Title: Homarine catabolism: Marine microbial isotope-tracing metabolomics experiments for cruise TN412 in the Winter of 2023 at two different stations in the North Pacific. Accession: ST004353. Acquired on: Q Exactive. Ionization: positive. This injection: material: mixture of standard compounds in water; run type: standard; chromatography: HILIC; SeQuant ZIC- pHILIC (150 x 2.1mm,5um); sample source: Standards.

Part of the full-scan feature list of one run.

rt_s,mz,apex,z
1443,122.072,1.2e5,-
1443,142.996,6.4e4,-
1443,178.023,3.5e4,-
1443,334.090,3.4e4,-
1443,232.114,2.9e4,-
1443,105.070,2.7e4,-
1443,159.065,2.6e4,-
1444,202.005,3.8e4,-
1444,112.076,3.3e4,-
1444,92.043,3.1e4,-
1445,253.965,4.2e4,-
1445,229.073,3.5e4,-
1445,228.105,3.1e4,-
1445,261.973,2.8e4,-
1446,162.076,4.5e4,-
1446,223.096,2.6e4,-
1447,90.526,1.8e5,-
1447,81.045,2.6e4,-
1448,94.546,1.1e5,-
1448,136.997,8.0e4,-
1448,117.989,5.2e4,-
1448,98.978,4.5e4,-
1448,137.984,4.3e4,-
1448,199.181,2.9e4,-
1449,94.547,7.4e4,-
1449,215.972,3.6e4,-
1449,105.066,3.1e4,-
1449,127.075,3.1e4,-
1449,138.103,2.6e4,-
1450,213.939,2.6e4,-
1451,85.040,4.3e4,-
1451,392.288,3.7e4,-
1452,74.976,2.7e4,-
1453,214.936,3.0e4,-
1454,116.989,1.2e5,-
1455,100.087,2.3e5,-
1455,98.991,8.7e4,-
1455,71.061,7.2e4,-
1455,110.009,3.2e4,-
1455,106.087,2.8e4,-
